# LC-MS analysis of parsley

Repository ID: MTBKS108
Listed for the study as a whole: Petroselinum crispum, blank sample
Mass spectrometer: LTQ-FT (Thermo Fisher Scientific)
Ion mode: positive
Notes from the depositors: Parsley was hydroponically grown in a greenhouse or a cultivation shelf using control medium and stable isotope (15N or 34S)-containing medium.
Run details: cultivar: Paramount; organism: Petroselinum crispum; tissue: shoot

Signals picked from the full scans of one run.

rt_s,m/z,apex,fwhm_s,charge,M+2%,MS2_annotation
1941,368.1917,3.2e4,86,-,-,
1957,366.2124,1.5e5,140,-,-,
1957,496.2382,9.9e4,68,-,-,
1975,364.1961,9.1e5,52,-,-,
1975,409.1465,4.0e5,52,-,-,
1975,468.2075,1.9e5,68,-,-,
1975,347.1694,1.7e5,52,-,-,
1975,368.1547,1.6e4,158,-,-,
1991,611.1608,1.4e5,70,-,-,
1991,525.2153,2.9e4,88,-,-,
1991,409.2662,1.3e4,333,-,-,
2008,442.1916,6.5e5,54,-,-,C17H32NO12+
2008,339.0918,1.3e5,70,-,-,
2027,396.1859,4.9e4,235,-,-,
2027,361.1492,4.7e4,72,-,-,
2027,254.1040,5.3e3,88,-,-,
2044,325.1855,2.9e5,69,-,-,
2062,380.1905,4.5e4,100,-,-,
2078,468.2073,8.7e5,64,1,-,
2093,506.1867,1.5e5,49,-,-,
2093,283.1750,4.7e4,135,-,-,
2109,464.1759,2.8e6,49,-,-,C19H30NO12+
2109,366.2121,6.8e5,50,1,-,
2109,339.0918,5.3e5,49,-,-,
2109,454.2283,2.0e5,50,-,-,
2109,433.1705,1.3e5,99,-,-,
2109,331.1751,5.1e4,99,-,-,
2109,471.2451,3.9e4,147,-,-,
2127,279.1588,8.9e3,167,-,-,
2143,342.1756,4.0e5,83,-,-,
2143,365.1853,1.2e4,153,-,-,
2162,444.2072,1.3e5,66,-,-,
2162,379.1593,2.5e4,149,-,-,
2180,524.2341,8.8e4,97,-,-,
2180,484.2400,3.5e4,96,-,-,
2194,476.2697,3.7e6,48,-,-,
2194,481.2258,1.0e5,48,-,-,
2194,496.2384,8.3e4,96,-,-,
2194,295.1022,4.7e4,48,-,-,
2194,506.1875,4.5e4,78,-,-,
